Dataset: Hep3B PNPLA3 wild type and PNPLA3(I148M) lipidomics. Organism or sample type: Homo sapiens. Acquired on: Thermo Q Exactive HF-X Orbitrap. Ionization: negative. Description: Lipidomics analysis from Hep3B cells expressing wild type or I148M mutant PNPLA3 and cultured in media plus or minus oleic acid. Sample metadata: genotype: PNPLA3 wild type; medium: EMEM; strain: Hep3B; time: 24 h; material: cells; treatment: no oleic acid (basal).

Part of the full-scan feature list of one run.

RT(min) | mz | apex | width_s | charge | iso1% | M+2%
0.87 | 316.948 | 1.1e6 | 4 | 1 | 5 | -
0.87 | 384.935 | 5.4e5 | 5 | 1 | 10 | -
0.91 | 244.908 | 4.3e5 | 10 | 1 | 8 | 96
0.94 | 429.080 | 8.1e5 | 5 | 1 | 25 | 4
0.96 | 305.118 | 4.4e5 | 9 | 1 | 25 | -
1.06 | 433.140 | 9.0e5 | 7 | 1 | 32 | 5
1.15 | 265.148 | 1.4e6 | 6 | 1 | 13 | 5
1.31 | 311.169 | 4.7e5 | 10 | 1 | 21 | 5
1.32 | 265.148 | 1.3e6 | 6 | 1 | 13 | 4
1.34 | 433.140 | 7.2e5 | 5 | 1 | 26 | 5
1.52 | 309.174 | 5.3e5 | 6 | 1 | 13 | 2
1.61 | 555.273 | 8.2e5 | 7 | 1 | 32 | 6
1.80 | 293.179 | 4.4e5 | 6 | 1 | 16 | 4
1.86 | 538.315 | 5.5e5 | 12 | 1 | 30 | 7
1.93 | 500.278 | 1.1e6 | 7 | 1 | 26 | 5
2.21 | 509.288 | 1.1e6 | 8 | 1 | 27 | 6
2.46 | 495.188 | 4.2e5 | 6 | 1 | 30 | 12
2.57 | 540.331 | 2.2e7 | 10 | 1 | 28 | 6
2.57 | 480.309 | 2.4e6 | 10 | 1 | 24 | 5
2.63 | 452.278 | 1.7e7 | 6 | 1 | 23 | 4
2.63 | 248.960 | 3.0e6 | 28 | 1 | 5 | -
2.69 | 226.978 | 4.7e5 | 30 | - | - | -
2.72 | 573.390 | 1.3e7 | 10 | 1 | 30 | 6
2.72 | 572.384 | 8.9e5 | 10 | - | - | -
2.73 | 566.346 | 3.3e6 | 12 | 1 | 33 | 7
2.73 | 513.369 | 1.2e6 | 9 | 1 | 27 | 4
2.78 | 485.338 | 6.8e6 | 6 | 1 | 25 | 5
2.78 | 484.331 | 5.1e5 | 6 | - | - | -
2.79 | 478.294 | 5.6e6 | 8 | 1 | 26 | 4
3.21 | 554.346 | 5.5e5 | 11 | 1 | 30 | 7
3.97 | 508.341 | 1.8e6 | 12 | 1 | 28 | 5
3.99 | 568.362 | 1.9e7 | 12 | 1 | 31 | 6
4.05 | 401.291 | 3.9e5 | 7 | 1 | 21 | -
4.06 | 480.309 | 1.6e7 | 7 | 1 | 26 | 5
4.06 | 248.960 | 3.8e6 | 24 | 1 | 5 | -
4.11 | 226.978 | 4.9e5 | 58 | - | - | -
4.16 | 506.325 | 4.6e5 | 8 | 1 | 29 | -
5.45 | 745.610 | 2.5e6 | 16 | - | - | -
5.45 | 814.601 | 1.9e6 | 24 | 1 | 27 | -
5.46 | 793.629 | 9.0e5 | 25 | 1 | 55 | -
5.46 | 725.642 | 8.0e5 | 16 | 1 | 54 | 14
5.48 | 281.249 | 1.7e6 | 11 | 1 | 20 | 2
5.48 | 859.587 | 1.1e6 | 17 | 1 | 64 | 22
5.48 | 762.600 | 7.0e5 | 26 | 1 | 48 | 14
5.48 | 226.978 | 5.0e5 | 29 | - | - | -
5.49 | 248.960 | 4.7e6 | 26 | - | - | -
5.49 | 813.598 | 3.7e6 | 25 | - | - | -
5.49 | 746.614 | 1.3e6 | 16 | 1 | 26 | -
5.49 | 384.935 | 5.5e5 | 24 | 1 | 8 | -
5.94 | 465.304 | 2.5e6 | 7 | 1 | 30 | 3
6.19 | 813.598 | 1.2e6 | 19 | 1 | 50 | 13
6.77 | 492.346 | 7.1e5 | 7 | 1 | 28 | -
7.14 | 859.588 | 9.5e5 | 9 | 1 | 62 | 21
7.16 | 813.598 | 2.8e6 | 9 | 1 | 50 | 14
7.16 | 793.629 | 8.5e5 | 9 | 1 | 48 | 14
7.16 | 762.601 | 5.9e5 | 78 | 1 | 51 | -
7.16 | 746.614 | 5.9e5 | 78 | - | - | -
7.16 | 384.935 | 4.3e5 | 11 | - | - | -
7.41 | 765.472 | 4.2e5 | 6 | 1 | 47 | 17
7.49 | 226.978 | 8.2e5 | 27 | 1 | 6 | -
7.49 | 859.588 | 7.5e5 | 14 | 1 | 64 | 29
7.50 | 865.503 | 1.5e7 | 5 | 1 | 58 | 18
7.50 | 813.598 | 3.9e6 | 7 | 1 | 55 | 16
7.50 | 793.629 | 1.4e6 | 6 | 1 | 60 | 13
7.50 | 745.611 | 1.2e6 | 76 | - | - | -
7.50 | 933.490 | 4.7e5 | 5 | 1 | 56 | 21
7.61 | 791.487 | 3.0e6 | 7 | 1 | 49 | 14
7.75 | 536.372 | 4.3e5 | 8 | 1 | 32 | 5
7.77 | 841.503 | 5.0e5 | 7 | 1 | 55 | -
7.87 | 867.519 | 9.0e5 | 6 | 1 | 55 | 17
7.92 | 817.503 | 1.2e6 | 11 | 1 | 51 | 14
8.26 | 805.503 | 1.0e6 | 7 | 1 | 47 | 14
8.32 | 867.519 | 1.5e6 | 6 | 1 | 56 | 17
8.41 | 381.337 | 3.9e5 | 6 | 1 | 28 | -
8.42 | 855.503 | 6.2e5 | 6 | 1 | 48 | 16
8.52 | 769.504 | 4.3e5 | 15 | 1 | 57 | 18
8.53 | 796.514 | 2.4e6 | 14 | 1 | 48 | 12
8.62 | 446.376 | 4.9e5 | 9 | 1 | 36 | 7
8.65 | 708.461 | 1.0e6 | 7 | 1 | 40 | 10
8.72 | 822.529 | 2.9e6 | 24 | 1 | 51 | -
8.72 | 869.534 | 4.5e5 | 6 | 1 | 51 | 24
8.73 | 248.960 | 4.6e6 | 100 | - | - | -
8.78 | 793.503 | 8.2e6 | 6 | 1 | 49 | 15
8.78 | 1167.700 | 4.0e5 | 6 | 1 | 57 | 28
8.82 | 734.477 | 5.3e6 | 7 | 1 | 46 | 13
8.84 | 855.503 | 2.4e6 | 5 | 1 | 59 | 16
8.84 | 860.591 | 4.2e5 | 17 | - | - | -
8.85 | 769.571 | 1.9e6 | 14 | 1 | 45 | 12
8.87 | 701.584 | 9.0e5 | 12 | 1 | 47 | 15
8.90 | 719.488 | 2.0e6 | 12 | 1 | 42 | 11
8.94 | 819.519 | 3.9e7 | 11 | 1 | 51 | 14
8.94 | 725.642 | 1.2e6 | 12 | 1 | 48 | 13
8.94 | 887.506 | 1.1e6 | 12 | 1 | 58 | 16
8.94 | 955.493 | 4.5e5 | 13 | 1 | 55 | -
8.94 | 293.176 | 3.9e5 | 16 | - | - | -
8.96 | 813.598 | 5.0e6 | 19 | 1 | 50 | 14
8.96 | 745.610 | 2.6e6 | 13 | 1 | 47 | 14
8.96 | 881.519 | 1.9e6 | 9 | 1 | 54 | 19
8.96 | 793.629 | 1.5e6 | 50 | 1 | 58 | -
8.96 | 859.588 | 6.4e5 | 19 | - | - | -
8.97 | 719.535 | 6.0e6 | 11 | 1 | 42 | 10
9.00 | 780.483 | 1.7e6 | 8 | 1 | 49 | 13
9.00 | 659.513 | 4.3e5 | 9 | 1 | 38 | -
9.09 | 745.503 | 6.1e6 | 14 | 1 | 45 | 13
9.09 | 769.571 | 8.7e5 | 27 | 1 | 50 | 13
9.14 | 869.519 | 5.2e5 | 5 | 1 | 49 | -
9.17 | 662.477 | 4.2e5 | 12 | - | - | -
9.17 | 790.485 | 4.0e5 | 13 | 1 | 42 | -
9.18 | 722.498 | 1.2e7 | 14 | 1 | 41 | 11
9.18 | 1151.705 | 1.0e6 | 5 | 1 | 61 | 27
9.20 | 795.519 | 9.9e5 | 14 | - | - | -
9.22 | 845.534 | 9.6e5 | 9 | 1 | 50 | 17
9.23 | 745.550 | 1.2e7 | 11 | 1 | 45 | 12
9.23 | 685.528 | 6.7e5 | 10 | 1 | 53 | 14
9.23 | 813.538 | 4.0e5 | 10 | 1 | 63 | 14
9.26 | 734.477 | 4.2e6 | 7 | 1 | 45 | 13
9.32 | 778.515 | 1.0e6 | 6 | 1 | 45 | 18
9.33 | 810.531 | 7.1e5 | 12 | 1 | 49 | 15
9.35 | 848.545 | 1.9e6 | 17 | 1 | 51 | -
9.37 | 748.514 | 1.6e7 | 19 | 1 | 44 | 11
9.37 | 821.534 | 1.5e6 | 12 | - | - | -
9.37 | 816.501 | 5.2e5 | 17 | 1 | 48 | 14
9.37 | 688.491 | 4.6e5 | 26 | - | - | -
9.42 | 881.519 | 1.0e7 | 6 | 1 | 54 | 17
9.44 | 760.492 | 8.5e6 | 8 | 1 | 47 | 12
9.44 | 771.519 | 2.6e6 | 29 | 1 | 51 | -
9.47 | 797.534 | 4.9e5 | 13 | - | - | -
9.47 | 836.546 | 4.5e5 | 14 | 1 | 50 | 20
9.48 | 798.530 | 5.3e6 | 13 | 1 | 48 | 13
9.50 | 907.535 | 3.0e6 | 9 | 1 | 57 | 17
9.50 | 660.461 | 1.3e6 | 8 | 1 | 45 | -
9.59 | 776.536 | 1.4e6 | 21 | - | - | -
9.60 | 806.498 | 1.0e7 | 8 | 1 | 70 | 23
9.62 | 564.403 | 7.4e5 | 7 | 1 | 33 | 7
9.62 | 733.503 | 4.7e5 | 9 | 1 | 54 | 11
9.64 | 710.477 | 4.2e6 | 8 | 1 | 45 | 10
9.66 | 824.545 | 5.6e6 | 17 | 1 | 51 | 14
9.68 | 686.477 | 3.1e6 | 7 | 1 | 41 | -
9.68 | 874.561 | 4.3e5 | 13 | 1 | 54 | 21
9.69 | 774.529 | 1.1e7 | 23 | 1 | 45 | -
9.69 | 833.518 | 4.6e6 | 10 | 1 | 42 | 12
9.71 | 832.514 | 3.4e6 | 11 | - | - | -
9.77 | 857.519 | 4.2e7 | 6 | 1 | 51 | 16
9.77 | 925.507 | 1.1e6 | 6 | 1 | 54 | 19
9.77 | 793.503 | 4.1e5 | 6 | 1 | 46 | -
9.78 | 693.471 | 7.1e5 | 7 | 1 | 40 | -
9.78 | 762.600 | 4.7e5 | 22 | 1 | 45 | 18
9.80 | 736.492 | 1.7e7 | 8 | 1 | 45 | 13
9.80 | 733.550 | 7.3e6 | 12 | 1 | 46 | 11
9.80 | 821.534 | 2.1e6 | 12 | - | - | -
9.80 | 1271.747 | 1.0e6 | 8 | 1 | 58 | 29
9.80 | 786.506 | 5.6e5 | 10 | 1 | 52 | 15
9.80 | 673.528 | 5.6e5 | 11 | 1 | 38 | 14
9.80 | 231.931 | 4.1e5 | 30 | - | - | -
9.81 | 759.519 | 1.9e6 | 12 | 1 | 55 | 15
9.84 | 883.534 | 3.6e7 | 9 | 1 | 53 | 16
9.84 | 822.537 | 1.2e6 | 12 | 1 | 29 | -
9.84 | 797.534 | 8.5e5 | 21 | - | - | -
9.87 | 951.522 | 1.1e6 | 9 | 1 | 58 | 18
9.87 | 819.519 | 4.3e5 | 7 | 1 | 53 | -
9.92 | 762.506 | 8.4e5 | 7 | 1 | 45 | -
9.96 | 782.498 | 1.5e7 | 8 | 1 | 46 | 12
9.96 | 732.483 | 8.4e6 | 11 | 1 | 41 | 11
9.96 | 909.550 | 9.8e5 | 10 | 1 | 55 | 18
9.96 | 836.545 | 4.8e5 | 12 | 1 | 45 | -
9.98 | 719.487 | 4.2e6 | 8 | 1 | 42 | -
9.98 | 804.478 | 4.4e5 | 8 | 1 | 55 | -
10.01 | 860.538 | 6.1e5 | 10 | - | - | -
10.04 | 712.493 | 3.8e6 | 8 | 1 | 49 | 12
10.04 | 736.518 | 2.6e6 | 9 | 1 | 41 | 11
10.05 | 859.535 | 1.1e6 | 11 | - | - | -
10.07 | 808.514 | 5.5e6 | 9 | 1 | 49 | 16
10.07 | 745.503 | 1.8e6 | 12 | 1 | 44 | -
10.08 | 748.489 | 6.8e5 | 4 | 1 | 43 | 9
10.13 | 824.545 | 5.4e7 | 12 | 1 | 50 | 14
10.13 | 892.532 | 1.5e6 | 12 | 1 | 52 | 19
10.13 | 769.503 | 7.3e5 | 8 | 1 | 61 | -
10.13 | 1604.090 | 6.2e5 | 8 | 1 | 85 | 48
10.14 | 764.525 | 1.3e6 | 11 | - | - | -
10.16 | 758.498 | 3.1e6 | 12 | 1 | 48 | 13
10.18 | 762.533 | 4.3e6 | 9 | 1 | 41 | -
10.18 | 1068.669 | 3.9e6 | 7 | 1 | 63 | 23
10.22 | 850.561 | 9.9e6 | 13 | 1 | 52 | 15
10.22 | 721.503 | 2.0e6 | 7 | 1 | 43 | 11
10.23 | 833.519 | 9.1e5 | 6 | - | - | -
10.23 | 795.518 | 6.1e5 | 10 | 1 | 54 | -
10.23 | 895.534 | 4.0e5 | 6 | 1 | 67 | -
10.27 | 804.480 | 1.3e6 | 8 | 1 | 45 | -
10.29 | 736.493 | 5.1e7 | 8 | 1 | 47 | 12
10.29 | 828.563 | 2.1e6 | 7 | 1 | 42 | 12
10.30 | 821.534 | 3.1e6 | 7 | 1 | 47 | -
10.30 | 750.530 | 4.4e5 | 12 | - | - | -
10.32 | 847.550 | 1.2e6 | 8 | 1 | 58 | 26
10.32 | 812.546 | 1.2e6 | 12 | 1 | 42 | 13
10.32 | 674.477 | 4.5e5 | 9 | 1 | 34 | -
10.36 | 801.549 | 2.4e6 | 34 | - | - | -
10.36 | 771.519 | 5.0e5 | 11 | 1 | 39 | -
10.38 | 762.508 | 4.3e7 | 10 | 1 | 49 | 13
10.38 | 747.519 | 1.5e7 | 12 | 1 | 47 | 12
10.38 | 859.535 | 5.3e6 | 6 | 1 | 49 | 15
10.41 | 729.616 | 9.4e6 | 15 | 1 | 52 | 14
10.41 | 830.495 | 1.2e6 | 10 | 1 | 45 | -
10.41 | 725.642 | 1.1e6 | 36 | 1 | 54 | 21
10.42 | 820.514 | 8.2e5 | 10 | - | - | -
10.44 | 719.587 | 5.9e5 | 12 | - | - | -
10.45 | 883.535 | 6.5e6 | 6 | 1 | 52 | -
10.45 | 885.549 | 4.0e6 | 10 | 1 | 45 | 14
10.45 | 746.610 | 1.9e6 | 18 | 1 | 48 | 11
10.45 | 554.479 | 1.5e6 | 8 | 1 | 30 | 7
10.45 | 622.467 | 1.4e6 | 8 | 1 | 37 | 8
10.45 | 710.650 | 1.4e6 | 15 | 1 | 25 | -
10.45 | 713.496 | 7.1e5 | 9 | - | - | -
10.45 | 839.565 | 5.5e5 | 18 | 1 | 30 | -
10.47 | 724.493 | 1.3e6 | 7 | 1 | 47 | 10
10.47 | 843.593 | 7.7e5 | 12 | 1 | 68 | 23
10.48 | 700.493 | 1.1e6 | 7 | 1 | 39 | -
10.48 | 760.558 | 4.6e5 | 7 | 1 | 41 | -
10.50 | 773.534 | 4.3e7 | 14 | 1 | 50 | 13
10.50 | 797.603 | 9.8e6 | 15 | 1 | 52 | 14
10.50 | 712.493 | 1.9e6 | 9 | - | - | -
10.50 | 838.561 | 1.0e6 | 19 | - | - | -
10.50 | 841.522 | 9.4e5 | 9 | 1 | 57 | 17
10.50 | 753.543 | 8.0e5 | 9 | 1 | 46 | -
10.50 | 906.616 | 7.6e5 | 7 | 1 | 46 | 15
10.51 | 709.647 | 2.5e6 | 16 | - | - | -
10.51 | 909.551 | 5.6e5 | 10 | - | - | -
10.51 | 383.353 | 4.9e5 | 7 | 1 | 29 | -
10.52 | 814.601 | 1.5e6 | 29 | - | - | -
10.56 | 788.546 | 2.6e6 | 27 | 1 | 47 | -
10.56 | 777.634 | 2.1e6 | 13 | 1 | 52 | -
10.57 | 784.514 | 4.8e6 | 9 | 1 | 44 | 14
10.57 | 1476.101 | 4.8e5 | 7 | 1 | 114 | 65
10.58 | 871.535 | 3.7e6 | 6 | 1 | 47 | 16
10.58 | 746.498 | 1.0e6 | 11 | - | - | -
10.60 | 750.506 | 3.6e6 | 8 | 1 | 46 | 12
10.62 | 897.550 | 9.7e5 | 7 | 1 | 56 | -
10.63 | 747.567 | 1.1e8 | 10 | 1 | 46 | 12
10.63 | 687.544 | 6.7e6 | 10 | 1 | 46 | 10
10.63 | 815.555 | 2.7e6 | 11 | 1 | 45 | 12
10.63 | 1450.133 | 2.1e6 | 7 | 1 | 87 | 47
10.63 | 877.525 | 4.0e5 | 10 | 1 | 52 | -
10.64 | 798.606 | 2.6e6 | 12 | 1 | 27 | 5
10.64 | 808.513 | 2.5e6 | 8 | 1 | 52 | -
10.66 | 740.547 | 1.5e7 | 7 | 1 | 43 | 10
10.66 | 810.528 | 1.1e6 | 10 | - | - | -
10.66 | 1443.113 | 5.1e5 | 6 | 1 | 84 | 31
10.67 | 739.542 | 9.3e5 | 8 | - | - | -
10.69 | 580.495 | 2.9e6 | 9 | 1 | 43 | 9
10.69 | 648.482 | 2.3e6 | 10 | - | - | -
10.69 | 814.560 | 1.0e6 | 11 | - | - | -
10.69 | 1553.127 | 4.2e5 | 7 | 1 | 89 | 55
10.70 | 811.533 | 3.9e5 | 10 | - | - | -
10.72 | 790.542 | 4.9e5 | 10 | - | - | -
10.73 | 918.548 | 7.5e5 | 6 | 1 | 49 | 19
10.75 | 850.561 | 2.6e7 | 9 | 1 | 54 | 16
10.75 | 777.634 | 1.0e6 | 4 | 1 | 44 | 14
10.75 | 649.486 | 8.6e5 | 10 | - | - | -
10.78 | 1556.087 | 4.6e5 | 7 | 1 | 104 | -
10.79 | 773.534 | 7.8e6 | 8 | - | - | -
10.79 | 729.616 | 6.0e6 | 16 | 1 | 48 | 12
10.79 | 782.638 | 5.1e6 | 11 | 1 | 49 | 12
10.79 | 745.611 | 2.4e6 | 11 | - | - | -
10.79 | 659.514 | 2.2e6 | 5 | 1 | 40 | 11
10.79 | 733.503 | 1.2e6 | 6 | 1 | 39 | 13
10.81 | 747.521 | 5.7e5 | 7 | 1 | 66 | -
10.81 | 365.342 | 4.8e5 | 5 | - | - | -
10.82 | 738.509 | 1.8e6 | 6 | 1 | 36 | -
10.82 | 818.517 | 9.6e5 | 11 | 1 | 56 | -
10.82 | 1456.059 | 8.4e5 | 6 | 1 | 75 | 36
10.82 | 560.228 | 4.1e5 | 6 | - | - | -
10.84 | 750.530 | 4.5e7 | 13 | 1 | 43 | 11
10.84 | 799.550 | 1.2e7 | 7 | 1 | 50 | -
10.84 | 876.576 | 3.7e6 | 11 | 1 | 52 | 16
10.84 | 248.960 | 3.6e6 | 9 | 1 | 6 | -
10.84 | 726.509 | 2.0e6 | 6 | 1 | 44 | 17
10.84 | 690.508 | 1.2e6 | 14 | 1 | 47 | 14
10.84 | 761.533 | 1.2e6 | 7 | - | - | -
10.84 | 796.514 | 7.9e5 | 8 | 1 | 43 | -
10.84 | 759.519 | 7.3e5 | 6 | 1 | 44 | -
10.84 | 563.228 | 6.3e5 | 6 | 1 | 27 | 36
10.84 | 561.228 | 4.3e5 | 6 | - | - | -
10.84 | 747.610 | 4.2e5 | 10 | 1 | 22 | -
10.85 | 744.564 | 8.2e6 | 5 | 1 | 47 | 12
10.85 | 885.550 | 1.8e6 | 6 | 1 | 50 | -
10.85 | 698.558 | 1.0e6 | 5 | 1 | 39 | -
10.87 | 762.508 | 8.4e7 | 11 | 1 | 49 | 13
10.88 | 812.551 | 2.5e6 | 4 | 1 | 46 | -
10.88 | 830.496 | 1.3e6 | 10 | - | - | -
10.88 | 1468.037 | 9.5e5 | 7 | 1 | 103 | 54
10.90 | 859.535 | 1.4e6 | 8 | 1 | 45 | -
10.90 | 799.609 | 4.1e5 | 4 | - | - | -
10.91 | 1526.022 | 6.8e5 | 6 | 1 | 99 | 45
10.92 | 762.427 | 6.2e5 | 11 | - | - | -
10.92 | 831.499 | 6.1e5 | 10 | 1 | 28 | -
10.92 | 762.443 | 4.5e5 | 9 | - | - | -
10.94 | 1494.053 | 2.4e6 | 6 | 1 | 93 | 45
10.94 | 1482.074 | 9.5e5 | 10 | 1 | 78 | 44
10.94 | 838.560 | 5.7e5 | 8 | 1 | 52 | -
10.94 | 766.518 | 4.7e5 | 11 | - | - | -
10.95 | 773.582 | 3.9e6 | 8 | 1 | 49 | 9
10.95 | 214.382 | 4.6e5 | 19 | - | - | -
10.97 | 776.437 | 4.5e5 | 9 | 2 | 126 | -
10.98 | 782.888 | 5.3e5 | 7 | - | - | -
11.00 | 776.545 | 1.9e8 | 17 | 1 | 47 | 12
11.00 | 716.522 | 5.0e6 | 24 | 1 | 44 | 11
11.00 | 1508.090 | 4.6e6 | 9 | 1 | 89 | 45
11.00 | 844.532 | 2.4e6 | 17 | 1 | 54 | 16
11.00 | 662.478 | 6.9e5 | 7 | 1 | 37 | -
11.01 | 788.524 | 4.0e7 | 9 | 1 | 52 | 14
11.01 | 1520.069 | 1.7e6 | 8 | 1 | 82 | 47
11.01 | 906.504 | 4.6e5 | 9 | - | - | -
11.03 | 856.512 | 4.7e5 | 10 | 1 | 65 | -
11.07 | 909.549 | 9.9e6 | 6 | 1 | 52 | 23
11.07 | 1534.105 | 1.3e6 | 13 | 1 | 90 | 49
11.08 | 742.540 | 8.9e5 | 15 | 1 | 46 | -
11.08 | 770.279 | 5.3e5 | 10 | - | - | -
11.11 | 826.561 | 9.6e7 | 10 | 1 | 50 | 14
11.11 | 1558.106 | 2.4e6 | 11 | 1 | 103 | 58
11.11 | 761.535 | 6.1e5 | 11 | - | - | -
11.13 | 894.548 | 1.2e6 | 11 | 1 | 51 | -
11.13 | 1608.121 | 9.1e5 | 8 | 1 | 112 | 67
11.14 | 1584.121 | 1.2e6 | 10 | 1 | 83 | 45
11.16 | 826.487 | 4.6e5 | 10 | 2 | 78 | -
11.19 | 1420.037 | 5.6e5 | 8 | 1 | 85 | 50
11.20 | 688.493 | 2.8e7 | 8 | 1 | 42 | 10
11.20 | 861.550 | 6.5e6 | 13 | 1 | 52 | 16
11.20 | 756.479 | 4.2e5 | 10 | - | - | -
11.22 | 852.576 | 2.0e7 | 13 | 1 | 49 | 16
11.22 | 860.546 | 5.1e5 | 10 | - | - | -
11.23 | 787.550 | 1.3e6 | 11 | 1 | 41 | -
11.23 | 855.585 | 6.8e5 | 12 | - | - | -
11.23 | 1446.052 | 4.1e5 | 10 | 1 | 80 | 40
11.23 | 873.549 | 4.0e5 | 10 | - | - | -
11.24 | 1566.074 | 4.8e5 | 6 | 1 | 78 | 40
11.26 | 834.529 | 2.8e7 | 9 | 1 | 52 | 17
11.29 | 749.581 | 3.8e6 | 10 | 1 | 48 | 15
11.29 | 840.554 | 6.8e5 | 6 | 1 | 61 | -
11.29 | 1520.069 | 6.6e5 | 8 | 1 | 76 | -
11.29 | 1574.041 | 5.1e5 | 7 | 1 | 118 | 65
11.29 | 636.483 | 4.8e5 | 7 | - | - | -
11.30 | 714.508 | 2.1e7 | 10 | 1 | 46 | -
11.30 | 568.494 | 1.6e6 | 7 | 1 | 43 | -
11.30 | 1470.052 | 1.2e6 | 10 | 1 | 98 | 60
11.30 | 1454.022 | 6.5e5 | 6 | 1 | 82 | 40
11.30 | 744.389 | 5.9e5 | 5 | - | - | -
11.30 | 732.697 | 5.8e5 | 5 | - | - | -
11.30 | 1546.083 | 4.8e5 | 8 | 1 | 101 | -
11.32 | 738.508 | 1.8e8 | 7 | 1 | 47 | 12
11.32 | 1478.022 | 2.6e6 | 5 | 1 | 82 | 44
11.32 | 806.496 | 2.2e6 | 8 | 1 | 48 | 15
11.33 | 1496.069 | 2.1e6 | 7 | 1 | 103 | 41
11.33 | 879.595 | 5.0e5 | 9 | - | - | -
11.35 | 1504.038 | 1.8e6 | 5 | 1 | 100 | 45
11.36 | 899.566 | 4.2e5 | 8 | - | - | -
11.37 | 721.503 | 5.3e6 | 6 | 1 | 45 | 13
11.37 | 1523.088 | 1.7e6 | 10 | - | - | -
11.37 | 1625.062 | 7.8e5 | 5 | 1 | 103 | 63
11.37 | 1560.120 | 5.6e5 | 13 | 1 | 103 | 54
11.39 | 802.561 | 7.3e7 | 17 | 1 | 47 | 14
11.39 | 760.514 | 1.0e7 | 25 | 1 | 46 | -
11.39 | 821.535 | 5.6e5 | 8 | - | - | -
11.39 | 1617.095 | 4.6e5 | 7 | 1 | 76 | -
11.40 | 885.550 | 2.2e8 | 6 | 1 | 53 | 16
11.40 | 953.537 | 1.6e6 | 7 | 1 | 46 | 21
11.40 | 1530.054 | 1.2e6 | 8 | 1 | 94 | 60
11.40 | 1772.105 | 1.1e6 | 4 | 1 | 134 | 82
11.40 | 214.380 | 6.0e5 | 16 | - | - | -
11.40 | 1634.073 | 6.0e5 | 5 | 1 | 63 | 47
11.40 | 221.387 | 4.3e5 | 6 | - | - | -
11.40 | 221.394 | 4.1e5 | 5 | - | - | -
11.42 | 1651.081 | 2.4e6 | 5 | 1 | 105 | 59
11.42 | 231.931 | 2.2e6 | 9 | - | - | -
11.42 | 1522.084 | 1.7e6 | 11 | - | - | -
11.42 | 1643.110 | 1.5e6 | 6 | 1 | 103 | 54
11.42 | 1524.092 | 8.9e5 | 10 | 1 | 33 | -
11.42 | 893.276 | 6.0e5 | 5 | - | - | -
11.42 | 877.924 | 5.7e5 | 5 | - | - | -
11.42 | 894.294 | 4.2e5 | 3 | - | - | -
11.43 | 764.524 | 1.3e8 | 10 | 1 | 47 | 13
11.43 | 764.137 | 4.3e5 | 9 | - | - | -
11.45 | 747.519 | 2.9e7 | 9 | 1 | 47 | 12
11.45 | 832.512 | 1.7e6 | 10 | 1 | 51 | -
11.45 | 798.530 | 4.0e5 | 6 | - | - | -
11.46 | 1548.099 | 4.5e5 | 8 | 1 | 94 | 43
11.49 | 911.566 | 5.0e6 | 7 | 1 | 61 | 21
11.50 | 870.548 | 9.2e5 | 23 | 1 | 63 | -
11.52 | 790.538 | 6.5e6 | 10 | 1 | 51 | 16
11.55 | 1472.069 | 3.9e5 | 10 | 1 | 89 | 48
11.56 | 714.509 | 3.7e7 | 8 | 1 | 44 | 11
11.56 | 782.496 | 8.5e5 | 9 | 1 | 51 | 19
11.56 | 814.561 | 7.6e5 | 11 | 1 | 51 | -
11.58 | 773.534 | 2.6e6 | 15 | 1 | 47 | -
11.58 | 761.580 | 1.5e6 | 14 | 1 | 48 | 13
11.64 | 810.530 | 4.1e7 | 9 | 1 | 50 | 14
11.64 | 833.514 | 5.3e5 | 9 | - | - | -
11.64 | 1552.058 | 4.0e5 | 8 | 1 | 94 | 46
11.65 | 740.524 | 3.9e7 | 10 | 1 | 46 | 13
11.68 | 808.512 | 9.6e5 | 10 | 1 | 55 | -
11.71 | 836.545 | 1.1e7 | 9 | 1 | 51 | 14
11.71 | 746.514 | 1.9e6 | 8 | - | - | -
